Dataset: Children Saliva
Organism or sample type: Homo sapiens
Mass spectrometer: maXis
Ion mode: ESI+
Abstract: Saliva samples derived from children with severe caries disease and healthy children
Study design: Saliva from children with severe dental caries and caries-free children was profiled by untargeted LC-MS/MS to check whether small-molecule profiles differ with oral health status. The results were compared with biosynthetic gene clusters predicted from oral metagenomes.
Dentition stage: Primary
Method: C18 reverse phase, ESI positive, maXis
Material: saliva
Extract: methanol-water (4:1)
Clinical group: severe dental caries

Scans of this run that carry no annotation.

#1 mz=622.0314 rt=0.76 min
n | m/z | Relative
1 | 206.908 | 56
2 | 227.958 | 72
3 | 228.012 | 79
4 | 287.954 | 80
5 | 292.915 | 84
6 | 309.950 | 76
7 | 365.766 | 61
8 | 393.969 | 133
9 | 413.134 | 64
10 | 413.984 | 115
11 | 414.980 | 71
12 | 428.306 | 89
13 | 457.978 | 68
14 | 477.996 | 115
15 | 496.001 | 49
16 | 540.000 | 105
17 | 558.032 | 45
18 | 602.013 | 76
19 | 605.538 | 105
20 | 613.957 | 27
21 | 622.030 | 999

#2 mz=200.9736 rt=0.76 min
n | m/z | Relative
1 | 112.953 | 137
2 | 114.949 | 217
3 | 128.952 | 203
4 | 135.944 | 549
5 | 137.960 | 445
6 | 141.128 | 244
7 | 141.933 | 524
8 | 143.998 | 225
9 | 153.977 | 154
10 | 156.982 | 327
11 | 157.988 | 222
12 | 158.961 | 793
13 | 159.005 | 291
14 | 159.953 | 401
15 | 159.965 | 338
16 | 160.954 | 250
17 | 161.994 | 214
18 | 176.962 | 590
19 | 177.043 | 33
20 | 182.960 | 170
21 | 183.981 | 165
22 | 200.970 | 999

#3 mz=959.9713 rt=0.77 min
n | m/z | Relative
1 | 246.805 | 145
2 | 372.827 | 74
3 | 400.870 | 132
4 | 421.327 | 101
5 | 433.211 | 93
6 | 438.707 | 59
7 | 504.987 | 113
8 | 569.382 | 88
9 | 571.211 | 83
10 | 575.150 | 150
11 | 607.064 | 93
12 | 632.471 | 60
13 | 659.641 | 110
14 | 701.439 | 31
15 | 722.537 | 164
16 | 781.515 | 170
17 | 795.959 | 83
18 | 886.496 | 57
19 | 898.210 | 59
20 | 922.009 | 80
21 | 935.848 | 52
22 | 959.963 | 999

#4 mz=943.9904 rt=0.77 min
n | m/z | Relative
1 | 311.169 | 102
2 | 585.250 | 33
3 | 626.959 | 94
4 | 657.310 | 80
5 | 838.491 | 92
6 | 854.076 | 37
7 | 903.191 | 66
8 | 943.996 | 999

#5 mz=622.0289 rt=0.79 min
n | m/z | Relative
1 | 133.928 | 23
2 | 202.958 | 29
3 | 226.910 | 24
4 | 227.927 | 20
5 | 228.918 | 26
6 | 229.921 | 38
7 | 241.943 | 29
8 | 246.869 | 27
9 | 248.925 | 22
10 | 250.919 | 22
11 | 270.000 | 19
12 | 285.947 | 24
13 | 290.927 | 27
14 | 292.923 | 20
15 | 311.945 | 19
16 | 330.018 | 25
17 | 330.935 | 28
18 | 331.946 | 21
19 | 332.947 | 41
20 | 351.957 | 37
21 | 372.948 | 33
22 | 393.961 | 20
23 | 395.967 | 26
24 | 437.987 | 21
25 | 455.984 | 23
26 | 477.997 | 26
27 | 479.000 | 38
28 | 540.006 | 143
29 | 540.199 | 24
30 | 541.008 | 45
31 | 556.574 | 32
32 | 558.050 | 30
33 | 565.929 | 19
34 | 578.786 | 34
35 | 581.003 | 24
36 | 622.031 | 999

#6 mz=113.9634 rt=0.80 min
n | m/z | Relative
1 | 90.954 | 154
2 | 113.964 | 999

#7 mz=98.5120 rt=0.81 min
n | m/z | Relative
1 | 87.008 | 999
2 | 96.008 | 108

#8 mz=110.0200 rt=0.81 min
n | m/z | Relative
1 | 86.009 | 352
2 | 87.003 | 999
3 | 90.008 | 924
4 | 90.103 | 27
5 | 92.038 | 100
6 | 96.021 | 285
7 | 96.873 | 97
8 | 98.877 | 57
9 | 99.020 | 242
10 | 110.020 | 837

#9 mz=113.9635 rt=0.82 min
n | m/z | Relative
1 | 90.949 | 171
2 | 113.963 | 999

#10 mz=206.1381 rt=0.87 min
n | m/z | Relative
1 | 114.972 | 255
2 | 144.919 | 322
3 | 145.929 | 812
4 | 156.998 | 211
5 | 160.955 | 398
6 | 162.998 | 386
7 | 163.975 | 474
8 | 170.118 | 390
9 | 171.120 | 179
10 | 181.951 | 267
11 | 186.958 | 454
12 | 187.032 | 147
13 | 206.141 | 999

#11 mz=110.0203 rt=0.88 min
n | m/z | Relative
1 | 77.998 | 647
2 | 87.002 | 545
3 | 96.010 | 477
4 | 99.014 | 982
5 | 110.021 | 999

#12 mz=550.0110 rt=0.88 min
n | m/z | Relative
1 | 95.009 | 182
2 | 115.960 | 140
3 | 187.939 | 88
4 | 225.141 | 50
5 | 246.920 | 121
6 | 249.931 | 205
7 | 250.904 | 169
8 | 268.893 | 102
9 | 272.978 | 196
10 | 299.920 | 56
11 | 319.928 | 107
12 | 325.856 | 171
13 | 348.782 | 109
14 | 380.979 | 98
15 | 451.815 | 144
16 | 462.980 | 238
17 | 474.961 | 113
18 | 508.972 | 71
19 | 525.983 | 460
20 | 526.996 | 999
21 | 527.492 | 165
22 | 528.014 | 255
23 | 528.087 | 79
24 | 537.509 | 182
25 | 538.497 | 163
26 | 548.204 | 102

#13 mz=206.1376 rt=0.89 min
n | m/z | Relative
1 | 102.057 | 241
2 | 105.934 | 211
3 | 145.931 | 158
4 | 146.962 | 98
5 | 153.963 | 127
6 | 159.107 | 95
7 | 163.942 | 113
8 | 170.121 | 110
9 | 171.110 | 107
10 | 179.014 | 73
11 | 186.957 | 375
12 | 187.069 | 32
13 | 188.127 | 78
14 | 206.136 | 999

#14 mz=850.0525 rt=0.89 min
n | m/z | Relative
1 | 228.911 | 192
2 | 299.930 | 166
3 | 315.947 | 109
4 | 320.919 | 69
5 | 321.919 | 75
6 | 368.974 | 87
7 | 389.855 | 113
8 | 435.026 | 40
9 | 450.940 | 60
10 | 453.760 | 93
11 | 457.825 | 68
12 | 471.950 | 52
13 | 524.943 | 53
14 | 543.948 | 108
15 | 554.866 | 155
16 | 563.488 | 122
17 | 563.959 | 80
18 | 571.006 | 84
19 | 622.067 | 88
20 | 675.989 | 304
21 | 676.985 | 77
22 | 692.678 | 53
23 | 695.982 | 63
24 | 696.031 | 84
25 | 712.626 | 66
26 | 713.178 | 77
27 | 728.915 | 141
28 | 808.001 | 999
29 | 808.178 | 88
30 | 808.337 | 130
31 | 808.442 | 31
32 | 808.914 | 81
33 | 809.001 | 440
34 | 809.995 | 230
35 | 839.493 | 46

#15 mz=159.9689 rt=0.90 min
n | m/z | Relative
1 | 89.976 | 72
2 | 97.970 | 459
3 | 98.969 | 101
4 | 107.076 | 28
5 | 113.965 | 276
6 | 115.976 | 83
7 | 116.122 | 45
8 | 117.962 | 53
9 | 128.962 | 70
10 | 129.938 | 65
11 | 129.962 | 70
12 | 129.979 | 90
13 | 131.083 | 67
14 | 131.980 | 87
15 | 141.959 | 999
16 | 142.004 | 32
17 | 142.163 | 20
18 | 142.972 | 93
19 | 146.959 | 129
20 | 154.990 | 53
21 | 159.968 | 838

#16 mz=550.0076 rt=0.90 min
n | m/z | Relative
1 | 111.966 | 186
2 | 114.964 | 226
3 | 115.957 | 436
4 | 133.969 | 194
5 | 227.919 | 170
6 | 232.929 | 159
7 | 248.911 | 162
8 | 250.901 | 109
9 | 255.909 | 205
10 | 271.935 | 144
11 | 280.820 | 128
12 | 282.056 | 194
13 | 319.125 | 154
14 | 336.842 | 109
15 | 357.206 | 226
16 | 375.990 | 149
17 | 377.913 | 236
18 | 380.006 | 128
19 | 392.245 | 146
20 | 435.029 | 125
21 | 453.945 | 470
22 | 482.486 | 260
23 | 525.984 | 194
24 | 526.013 | 205
25 | 526.998 | 885
26 | 527.493 | 999
27 | 527.987 | 290
28 | 528.028 | 231
29 | 534.772 | 120
30 | 545.970 | 146
31 | 550.016 | 292

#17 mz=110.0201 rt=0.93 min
n | m/z | Relative
1 | 77.998 | 219
2 | 87.005 | 173
3 | 90.006 | 196
4 | 98.018 | 189
5 | 99.013 | 291
6 | 110.021 | 999

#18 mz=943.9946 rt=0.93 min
n | m/z | Relative
1 | 225.747 | 49
2 | 433.734 | 69
3 | 482.756 | 67
4 | 606.822 | 78
5 | 723.349 | 76
6 | 724.636 | 49
7 | 728.518 | 113
8 | 783.095 | 45
9 | 807.080 | 64
10 | 828.821 | 83
11 | 873.891 | 115
12 | 943.989 | 999

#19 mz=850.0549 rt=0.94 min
n | m/z | Relative
1 | 256.961 | 104
2 | 292.917 | 84
3 | 299.922 | 277
4 | 312.837 | 72
5 | 319.927 | 84
6 | 328.973 | 127
7 | 359.946 | 130
8 | 411.954 | 110
9 | 431.925 | 104
10 | 442.771 | 50
11 | 517.689 | 84
12 | 520.725 | 102
13 | 541.960 | 78
14 | 543.959 | 113
15 | 544.955 | 84
16 | 602.029 | 56
17 | 609.202 | 96
18 | 675.982 | 258
19 | 676.993 | 122
20 | 694.023 | 57
21 | 696.003 | 98
22 | 698.008 | 75
23 | 707.520 | 65
24 | 733.769 | 118
25 | 750.120 | 113
26 | 790.013 | 118
27 | 806.803 | 41
28 | 807.853 | 119
29 | 807.910 | 95
30 | 807.997 | 999
31 | 808.075 | 116
32 | 809.024 | 196
33 | 810.006 | 48
34 | 812.142 | 27
35 | 813.059 | 38
36 | 850.051 | 368

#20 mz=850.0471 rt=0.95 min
n | m/z | Relative
1 | 212.917 | 39
2 | 226.101 | 46
3 | 229.033 | 53
4 | 236.951 | 69
5 | 245.932 | 36
6 | 267.019 | 30
7 | 281.271 | 54
8 | 320.921 | 48
9 | 391.927 | 71
10 | 436.939 | 32
11 | 448.009 | 40
12 | 450.910 | 32
13 | 451.951 | 40
14 | 454.929 | 36
15 | 503.945 | 49
16 | 545.963 | 36
17 | 562.911 | 38
18 | 563.976 | 62
19 | 566.934 | 29
20 | 655.973 | 34
21 | 676.009 | 41
22 | 784.535 | 41
23 | 807.999 | 999
24 | 808.159 | 25
25 | 809.003 | 120
26 | 809.425 | 25
27 | 810.007 | 90
28 | 813.156 | 59
29 | 816.971 | 20
30 | 850.040 | 445

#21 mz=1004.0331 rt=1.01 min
n | m/z | Relative
1 | 84.081 | 235
2 | 272.819 | 90
3 | 414.898 | 177
4 | 450.840 | 127
5 | 601.073 | 99
6 | 670.966 | 140
7 | 685.937 | 95
8 | 739.789 | 202
9 | 846.885 | 65
10 | 909.504 | 144
11 | 943.981 | 999
12 | 944.994 | 306
13 | 945.987 | 142
14 | 954.979 | 60
15 | 955.984 | 134

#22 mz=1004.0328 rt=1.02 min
n | m/z | Relative
1 | 226.103 | 113
2 | 353.004 | 72
3 | 372.885 | 83
4 | 385.007 | 65
5 | 609.689 | 120
6 | 659.752 | 104
7 | 678.974 | 81
8 | 724.297 | 144
9 | 844.102 | 185
10 | 855.157 | 30
11 | 862.637 | 40
12 | 866.571 | 32
13 | 875.614 | 160
14 | 943.994 | 999
15 | 944.325 | 83
16 | 944.996 | 341
17 | 946.239 | 60
18 | 947.768 | 28
19 | 986.046 | 151
20 | 1001.951 | 76

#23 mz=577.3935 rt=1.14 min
n | m/z | Relative
1 | 98.062 | 186
2 | 120.005 | 160
3 | 189.884 | 217
4 | 224.987 | 999
5 | 238.963 | 200
6 | 239.005 | 360
7 | 240.000 | 127
8 | 254.960 | 129
9 | 254.991 | 217
10 | 256.977 | 234
11 | 270.994 | 141
12 | 306.963 | 124
13 | 321.977 | 118
14 | 323.092 | 141
15 | 327.090 | 250
16 | 328.090 | 141
17 | 329.086 | 189
18 | 341.826 | 242
19 | 393.175 | 141
20 | 411.165 | 129
21 | 423.184 | 155
22 | 425.203 | 166
23 | 426.222 | 245
24 | 447.075 | 118
25 | 460.703 | 186
26 | 464.703 | 113
27 | 483.863 | 236
28 | 491.276 | 98
29 | 493.258 | 124
30 | 509.302 | 355
31 | 520.294 | 141
32 | 521.912 | 208
33 | 531.265 | 180
34 | 532.305 | 180
35 | 538.105 | 217
36 | 577.392 | 276

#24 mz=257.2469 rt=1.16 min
n | m/z | Relative
1 | 91.037 | 135
2 | 95.077 | 173
3 | 107.084 | 205
4 | 168.054 | 107
5 | 218.900 | 127
6 | 257.248 | 999

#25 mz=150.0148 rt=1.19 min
n | m/z | Relative
1 | 105.960 | 220
2 | 119.081 | 382
3 | 132.006 | 999
4 | 150.013 | 803

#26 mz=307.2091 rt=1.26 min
n | m/z | Relative
1 | 122.010 | 182
2 | 139.017 | 147
3 | 205.111 | 236
4 | 208.884 | 212
5 | 219.952 | 107
6 | 247.864 | 150
7 | 273.056 | 179
8 | 277.030 | 139
9 | 278.054 | 155
10 | 280.067 | 214
11 | 289.197 | 279
12 | 290.888 | 195
13 | 291.997 | 129
14 | 292.112 | 182
15 | 305.176 | 139
16 | 307.209 | 999

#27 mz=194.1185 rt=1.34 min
n | m/z | Relative
1 | 113.962 | 999

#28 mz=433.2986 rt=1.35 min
n | m/z | Relative
1 | 164.985 | 36
2 | 179.004 | 294
3 | 180.976 | 194
4 | 194.993 | 160
5 | 228.997 | 233
6 | 246.865 | 318
7 | 249.074 | 212
8 | 266.161 | 133
9 | 295.030 | 276
10 | 302.818 | 203
11 | 348.195 | 245
12 | 370.206 | 145
13 | 385.874 | 173
14 | 389.134 | 203
15 | 419.858 | 191
16 | 433.299 | 999

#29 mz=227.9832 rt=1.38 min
n | m/z | Relative
1 | 100.925 | 179
2 | 130.032 | 110
3 | 141.955 | 128
4 | 145.925 | 155
5 | 159.968 | 190
6 | 162.971 | 217
7 | 163.944 | 166
8 | 181.948 | 203
9 | 186.956 | 999
10 | 204.967 | 241
11 | 207.975 | 35

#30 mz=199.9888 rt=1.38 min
n | m/z | Relative
1 | 95.888 | 50
2 | 114.972 | 273
3 | 124.993 | 220
4 | 128.954 | 210
5 | 131.980 | 306
6 | 157.007 | 210
7 | 158.960 | 999
8 | 176.976 | 236
9 | 177.978 | 360
10 | 182.961 | 416
11 | 182.990 | 306
12 | 183.963 | 160
